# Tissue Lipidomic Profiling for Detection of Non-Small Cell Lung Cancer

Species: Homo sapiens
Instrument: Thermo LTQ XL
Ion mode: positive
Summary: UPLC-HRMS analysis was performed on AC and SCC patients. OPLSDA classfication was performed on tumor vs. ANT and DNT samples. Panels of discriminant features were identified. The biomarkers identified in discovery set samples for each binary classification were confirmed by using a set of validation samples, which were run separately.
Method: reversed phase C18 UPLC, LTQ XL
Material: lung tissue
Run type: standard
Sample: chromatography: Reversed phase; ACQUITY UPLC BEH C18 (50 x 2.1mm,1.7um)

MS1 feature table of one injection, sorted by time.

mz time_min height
147.168 0.29 1.2e5
353.324 0.29 1.2e5
473.394 0.32 1.7e5
394.352 0.36 1.4e5
341.316 0.39 2.1e5
273.253 0.39 1.4e5
431.384 0.39 1.3e5
167.107 0.56 3.6e5
137.096 0.56 3.2e5
496.421 0.59 3.8e5
132.081 0.59 3.7e5
344.316 0.63 3.8e5
154.005 0.63 3.6e5
531.270 0.63 3.2e5
131.107 0.63 3.0e5
820.532 0.66 3.9e5
209.153 0.66 3.6e5
237.185 0.66 2.8e5
386.326 0.66 2.6e5
294.243 0.70 3.6e5
149.132 0.70 2.4e5
320.256 0.73 2.8e5
151.035 0.77 3.7e5
564.295 0.77 3.6e5
636.397 0.77 2.9e5
277.216 0.77 2.9e5
297.262 0.77 2.1e5
445.335 0.80 3.7e5
460.294 0.80 3.3e5
348.289 0.80 3.1e5
388.342 0.84 3.6e5
431.384 0.84 2.4e5
324.289 0.88 3.8e5
334.310 0.88 3.6e5
800.332 0.88 3.5e5
395.276 0.88 3.2e5
488.430 0.91 3.9e5
314.269 0.91 3.8e5
400.669 0.91 3.5e5
298.347 0.91 3.3e5
396.345 0.91 3.0e5
339.289 0.91 2.7e5
253.216 0.91 2.2e5
195.138 0.91 1.8e5
413.373 0.91 1.7e5
458.347 0.95 3.9e5
149.071 0.95 2.9e5
658.510 0.95 2.9e5
399.236 0.95 2.7e5
481.356 0.95 2.1e5
212.118 0.95 2.0e5
180.102 0.95 1.7e5
376.284 0.98 3.5e5
466.337 0.98 1.6e5
191.092 1.02 3.6e5
399.357 1.02 3.4e5
614.483 1.02 3.2e5
155.081 1.02 2.4e5
277.050 1.02 1.7e5
326.305 1.05 3.7e5
570.457 1.05 3.5e5
414.369 1.05 3.0e5
324.326 1.05 2.6e5
299.062 1.05 2.4e5
279.093 1.05 2.1e5
278.248 1.05 2.1e5
146.060 1.05 2.0e5
166.086 1.05 1.7e5
722.393 1.09 3.6e5
396.358 1.09 3.6e5
411.394 1.09 3.5e5
452.394 1.09 3.2e5
411.368 1.09 2.7e5
674.462 1.12 3.1e5
185.023 1.12 2.0e5
530.348 1.12 1.6e5
356.316 1.16 3.2e5
408.368 1.16 1.8e5
364.342 1.19 2.3e5
162.070 1.19 2.0e5
121.076 1.19 1.6e5
304.024 1.19 1.6e5
429.369 1.23 2.7e5
145.105 1.23 2.6e5
217.105 1.23 2.4e5
168.016 1.23 1.4e5
137.107 1.27 2.3e5
147.092 1.27 2.2e5
150.112 1.27 1.9e5
273.167 1.27 1.8e5
770.613 1.27 1.6e5
350.326 1.27 1.5e5
760.577 1.30 3.0e5
187.098 1.30 2.4e5
326.378 1.30 1.9e5
310.274 1.30 1.9e5
108.056 1.30 1.5e5
415.042 1.34 3.5e5
716.551 1.34 3.2e5
444.398 1.34 2.3e5
211.133 1.34 1.4e5
182.092 1.34 1.3e5
632.633 1.37 1.4e5
167.093 1.37 1.3e5
575.105 1.41 3.9e5
413.409 1.41 3.8e5
395.363 1.41 3.7e5
413.383 1.41 2.9e5
398.373 1.41 2.6e5
385.378 1.41 2.5e5
380.352 1.41 2.3e5
570.359 1.41 2.2e5
458.280 1.41 2.0e5
145.985 1.41 1.7e5
129.139 1.44 2.8e5
494.369 1.44 1.5e5
427.389 1.48 1.9e5
341.305 1.48 1.3e5
172.169 1.51 1.4e5
459.415 1.55 2.0e5
473.395 1.55 1.5e5
172.097 1.55 1.5e5
222.183 1.58 3.6e5
133.101 1.58 2.6e5
156.138 1.58 2.3e5
277.216 1.58 2.2e5
165.164 1.58 1.9e5
181.108 1.58 1.8e5
131.086 1.58 1.6e5
151.112 1.58 1.5e5
236.162 1.62 4.0e5
415.236 1.62 3.7e5
513.320 1.62 3.2e5
408.368 1.62 3.0e5
297.262 1.62 2.6e5
542.335 1.62 2.6e5
453.301 1.62 2.5e5
147.117 1.62 2.3e5
338.267 1.62 2.3e5
137.096 1.62 2.2e5
382.331 1.62 2.1e5
272.222 1.62 2.1e5
183.174 1.62 2.0e5
254.211 1.62 1.9e5
239.200 1.62 1.7e5
419.315 1.62 1.7e5
249.170 1.62 1.7e5
184.170 1.62 1.5e5
149.107 1.62 1.4e5
181.065 1.62 1.4e5
797.632 1.62 1.3e5
331.284 1.65 3.8e5
700.589 1.65 3.7e5
141.091 1.65 2.1e5
445.212 1.65 1.9e5
135.117 1.65 1.8e5
283.263 1.65 1.6e5
160.097 1.65 1.5e5
220.167 1.69 3.4e5
245.175 1.69 2.9e5
149.132 1.69 2.7e5
573.556 1.69 2.4e5
227.164 1.69 2.3e5
364.342 1.69 2.0e5
169.122 1.69 1.4e5
195.186 1.69 1.3e5
336.251 1.73 2.3e5
212.118 1.73 1.9e5
123.081 1.73 1.4e5
338.151 1.73 1.3e5
193.122 1.73 1.2e5
324.290 1.73 1.2e5
192.113 1.76 2.0e5
146.092 1.76 1.6e5
420.214 1.76 1.5e5
179.143 1.76 1.4e5
145.076 1.76 1.4e5
437.193 1.76 1.4e5
188.128 1.76 1.3e5
436.341 1.76 1.3e5
182.092 1.76 1.2e5
217.105 1.79 2.0e5
470.440 1.79 1.8e5
145.108 1.79 1.5e5
504.320 1.79 1.4e5
386.399 1.79 1.4e5
526.333 1.79 1.4e5
273.167 1.83 1.6e5
167.118 1.83 1.4e5
350.326 1.83 1.4e5
150.091 1.87 1.8e5
187.108 1.90 1.7e5
172.087 1.90 1.7e5
186.103 1.90 1.4e5
366.321 1.90 1.3e5
280.162 1.90 1.2e5
223.169 1.94 1.5e5
168.016 1.94 1.4e5
494.368 1.94 1.2e5
489.439 1.97 2.8e5
525.510 1.97 2.2e5
166.123 1.97 1.7e5
159.102 1.97 1.5e5
204.113 1.97 1.4e5
410.347 2.01 1.7e5
129.066 2.01 1.5e5
281.247 2.01 1.2e5
181.097 2.03 1.3e5
633.150 2.05 2.5e5
611.167 2.07 2.9e5
355.069 2.07 2.7e5
146.118 2.07 2.0e5
612.168 2.07 1.9e5
101.071 2.07 1.7e5
649.124 2.07 1.6e5
311.221 2.07 1.5e5
183.102 2.07 1.5e5
340.377 2.07 1.2e5
216.124 2.07 1.1e5
445.120 2.09 3.6e5
178.097 2.09 2.7e5
593.157 2.09 2.0e5
206.046 2.09 1.9e5
152.107 2.09 1.6e5
113.108 2.09 1.5e5
256.300 2.09 1.3e5
601.492 2.11 2.5e5
450.378 2.11 2.2e5
471.308 2.11 2.2e5
180.102 2.11 1.6e5
446.254 2.11 1.6e5
526.431 2.11 1.6e5
725.520 2.11 1.3e5
198.124 2.13 2.1e5
227.164 2.13 1.5e5
153.139 2.13 1.3e5
293.211 2.15 2.1e5
231.084 2.15 1.6e5
505.421 2.15 1.5e5
163.112 2.15 1.2e5
429.210 2.17 2.0e5
154.005 2.17 1.9e5
703.507 2.17 1.9e5
175.119 2.17 1.8e5
494.369 2.17 1.7e5
119.090 2.17 1.5e5
299.258 2.17 1.4e5
222.134 2.17 1.4e5
188.118 2.17 1.2e5
201.148 2.17 1.2e5
145.108 2.17 1.1e5
435.431 2.19 1.8e5
206.072 2.19 1.7e5
636.397 2.19 1.5e5
173.092 2.19 1.3e5
744.432 2.21 2.7e5
184.170 2.21 1.4e5
157.097 2.21 1.3e5
199.097 2.21 1.1e5
757.427 2.23 2.7e5
784.462 2.23 1.7e5
789.668 2.23 1.5e5
338.325 2.23 1.3e5
164.107 2.23 1.2e5
681.493 2.25 1.7e5
205.108 2.25 1.5e5
135.102 2.25 1.5e5
145.985 2.25 1.2e5
151.112 2.25 1.1e5
150.112 2.27 1.8e5
659.481 2.27 1.7e5
424.301 2.27 1.7e5
183.080 2.27 1.4e5
179.093 2.28 1.8e5
165.066 2.28 1.4e5
450.358 2.30 1.8e5
184.133 2.30 1.5e5
420.214 2.30 1.5e5
451.322 2.30 1.4e5
161.107 2.30 1.4e5
355.340 2.30 1.2e5
334.235 2.30 1.2e5
184.108 2.32 1.4e5
446.253 2.32 1.4e5
955.589 2.32 1.4e5
268.227 2.32 1.3e5
445.212 2.34 2.1e5
242.284 2.34 1.5e5
392.313 2.34 1.5e5
123.081 2.34 1.3e5
272.222 2.36 2.0e5
254.211 2.36 1.7e5
950.634 2.36 1.6e5
183.138 2.36 1.6e5
242.211 2.36 1.5e5
481.330 2.38 3.8e5
765.602 2.38 3.1e5
587.336 2.38 2.3e5
236.168 2.38 1.9e5
419.315 2.38 1.7e5
353.324 2.38 1.7e5
167.034 2.38 1.6e5
382.331 2.38 1.6e5
429.240 2.38 1.4e5
267.039 2.38 1.4e5
193.097 2.38 1.3e5
341.305 2.40 4.0e5
770.668 2.40 3.7e5
760.646 2.40 3.3e5
359.315 2.40 3.3e5
541.352 2.40 3.1e5
294.243 2.40 2.0e5
312.326 2.40 1.9e5
476.374 2.40 1.8e5
184.986 2.40 1.7e5
312.253 2.40 1.7e5
311.314 2.40 1.6e5
782.666 2.40 1.5e5
256.300 2.40 1.5e5
239.200 2.40 1.5e5
227.164 2.40 1.3e5
566.407 2.40 1.2e5
133.101 2.40 1.2e5
797.631 2.42 1.4e5
163.112 2.42 1.3e5
338.325 2.42 1.3e5
572.365 2.44 2.9e5
193.122 2.44 1.7e5
682.368 2.44 1.6e5
371.315 2.44 1.5e5
207.124 2.44 1.1e5
184.064 2.46 2.9e5
101.097 2.46 1.6e5
121.076 2.46 1.5e5
205.108 2.46 1.4e5
494.352 2.46 1.3e5
665.347 2.48 2.9e5
694.399 2.48 2.1e5
145.076 2.48 2.0e5
166.086 2.48 1.8e5
201.113 2.48 1.7e5
168.102 2.48 1.4e5
557.561 2.50 4.0e5
742.383 2.50 2.0e5
184.170 2.50 1.9e5
420.214 2.50 1.7e5
151.035 2.50 1.7e5
263.237 2.50 1.6e5
158.071 2.50 1.5e5
213.113 2.50 1.5e5
470.440 2.50 1.5e5
143.040 2.50 1.5e5
147.168 2.50 1.4e5
410.347 2.50 1.3e5
153.091 2.52 1.9e5
162.149 2.52 1.4e5
197.154 2.54 1.3e5
338.363 2.54 1.2e5
246.101 2.56 1.5e5
182.092 2.56 1.3e5
135.102 2.56 1.2e5
404.313 2.58 2.4e5
262.998 2.58 1.7e5
146.092 2.58 1.6e5
268.227 2.58 1.2e5
199.097 2.58 1.2e5
636.398 2.60 1.8e5
146.071 2.60 1.6e5
157.097 2.60 1.4e5
278.269 2.60 1.2e5
113.060 2.60 1.1e5
161.107 2.62 1.5e5
309.206 2.62 1.4e5
158.081 2.62 1.4e5
173.078 2.62 1.2e5
229.144 2.62 1.2e5
180.102 2.64 1.9e5
494.368 2.64 1.7e5
174.112 2.64 1.6e5
444.406 2.64 1.3e5
255.232 2.64 1.1e5
474.285 2.66 1.9e5
281.247 2.66 1.4e5
172.097 2.66 1.1e5
202.097 2.66 1.1e5
179.118 2.68 2.0e5
504.319 2.68 1.6e5
392.313 2.68 1.3e5
797.632 2.68 1.2e5
145.108 2.68 1.1e5
150.112 2.70 1.8e5
273.167 2.70 1.6e5
153.139 2.70 1.4e5
242.284 2.70 1.3e5
451.322 2.70 1.2e5
168.077 2.70 1.1e5
206.072 2.72 1.6e5
360.323 2.72 1.6e5
382.082 2.72 1.6e5
340.377 2.72 1.4e5
